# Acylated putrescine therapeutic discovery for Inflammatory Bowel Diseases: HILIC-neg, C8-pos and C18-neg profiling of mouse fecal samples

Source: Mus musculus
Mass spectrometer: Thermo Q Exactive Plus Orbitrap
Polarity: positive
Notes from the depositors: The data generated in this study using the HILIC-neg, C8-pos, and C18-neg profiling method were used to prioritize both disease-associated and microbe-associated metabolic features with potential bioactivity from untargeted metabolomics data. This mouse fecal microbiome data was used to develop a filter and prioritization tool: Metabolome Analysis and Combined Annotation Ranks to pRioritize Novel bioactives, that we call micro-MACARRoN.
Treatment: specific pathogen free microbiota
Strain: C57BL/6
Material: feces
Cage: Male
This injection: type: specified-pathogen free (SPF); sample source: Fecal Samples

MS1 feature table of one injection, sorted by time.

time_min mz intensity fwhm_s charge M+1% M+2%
8.60 827.280 9.5e5 8 3 130 -
8.60 692.523 5.5e5 7 - - -
8.61 683.505 6.1e5 7 - - -
8.61 905.663 4.8e5 9 - - -
8.61 624.969 1.2e6 9 - - -
8.61 684.257 5.0e5 8 - - -
8.61 890.653 4.1e5 8 1 77 -
8.62 905.998 4.5e5 7 - - -
8.62 828.283 5.4e5 8 - - -
8.62 582.546 4.8e5 5 1 43 -
8.63 812.605 1.0e6 7 - - -
8.63 604.529 7.6e5 6 1 40 -
8.63 594.453 5.6e5 5 - - -
8.63 580.527 3.7e5 5 1 36 -
8.63 720.028 3.6e5 7 1 40 -
8.64 614.714 7.3e5 8 - - -
8.64 409.383 1.2e6 6 - - -
8.64 520.509 6.5e5 4 1 33 -
8.64 754.635 6.2e5 4 1 62 19
8.64 602.514 5.4e5 3 1 43 -
8.64 279.232 4.9e5 13 1 23 -
8.65 672.498 7.7e5 9 - - -
8.65 709.273 5.5e5 8 - - -
8.65 534.452 3.8e5 4 1 33 -
8.65 583.470 1.2e6 4 1 43 -
8.65 592.530 9.5e5 3 1 44 -
8.65 813.607 5.7e5 9 - - -
8.65 625.424 4.4e5 6 - - -
8.66 717.564 1.9e6 4 1 45 13
8.66 614.213 1.6e6 8 1 9 -
8.66 812.939 1.6e6 9 3 78 -
8.66 667.548 1.6e6 4 1 38 13
8.66 661.743 1.4e6 8 2 43 -
8.66 672.749 1.3e6 7 2 43 -
8.66 613.962 1.1e6 9 2 102 -
8.66 543.477 1.0e6 4 1 35 -
8.66 673.000 9.9e5 8 - - -
8.66 742.539 6.7e5 5 1 39 -
8.66 875.978 5.5e5 7 3 144 -
8.66 720.279 4.6e5 6 - - -
8.66 712.609 4.0e5 4 1 55 -
8.66 410.386 3.8e5 6 - - -
8.66 662.593 3.6e5 3 1 42 -
8.66 874.554 3.5e5 4 1 64 -
8.66 661.994 1.2e6 7 - - -
8.66 620.523 5.6e5 4 1 41 -
8.66 890.988 5.3e5 7 3 99 -
8.67 650.485 1.1e6 7 - - -
8.67 709.774 4.0e5 6 - - -
8.68 720.530 4.1e5 8 - - -
8.68 562.421 3.7e5 4 - - -
8.68 756.552 3.5e5 5 1 57 -
8.68 661.492 9.4e5 8 - - -
8.68 812.620 6.8e5 3 - - -
8.68 779.562 6.5e5 3 - - -
8.68 598.541 4.1e5 3 1 53 -
8.69 602.956 1.6e6 7 1 29 -
8.69 650.987 1.2e6 7 - - -
8.69 861.303 5.8e5 9 3 148 -
8.69 651.489 3.6e5 6 - - -
8.69 603.206 2.1e6 9 2 43 -
8.69 797.929 1.9e6 8 3 129 -
8.69 566.551 1.7e6 4 1 40 -
8.69 650.736 1.5e6 8 2 51 -
8.69 790.640 9.9e5 3 1 46 -
8.69 799.266 4.6e5 7 - - -
8.69 862.306 4.4e5 8 - - -
8.69 709.022 4.3e5 7 - - -
8.70 813.625 3.6e5 3 - - -
8.70 698.266 6.5e5 9 - - -
8.70 440.446 3.5e5 4 1 31 -
8.70 588.533 1.4e6 4 1 39 -
8.71 603.458 1.6e6 7 - - -
8.71 798.932 1.0e6 9 - - -
8.71 698.517 6.4e5 8 - - -
8.71 707.559 4.6e5 3 1 51 -
8.71 633.506 4.7e5 4 1 48 -
8.71 698.768 3.7e5 6 - - -
8.72 599.408 1.2e6 5 1 44 10
8.72 563.465 8.9e5 9 - - -
8.72 564.535 7.8e5 8 - - -
8.72 558.488 5.6e5 4 1 42 -
8.72 847.630 4.8e5 7 - - -
8.72 698.015 4.4e5 8 - - -
8.73 486.452 1.5e6 6 1 32 -
8.73 639.981 1.0e6 9 - - -
8.73 803.565 7.0e5 3 1 46 16
8.73 640.231 6.2e5 8 - - -
8.73 753.549 4.5e5 5 1 52 -
8.73 672.557 3.7e5 4 1 58 -
8.73 687.009 6.1e5 6 2 111 -
8.73 526.520 3.6e5 5 1 45 -
8.74 735.539 8.2e5 5 1 38 -
8.74 639.730 1.3e6 8 - - -
8.74 687.260 8.6e5 8 1 12 -
8.74 608.469 8.4e5 4 - - -
8.74 846.627 6.9e5 8 3 136 -
8.74 591.441 6.8e5 6 1 39 -
8.74 772.586 6.3e5 4 1 54 -
8.74 488.446 5.9e5 3 1 35 -
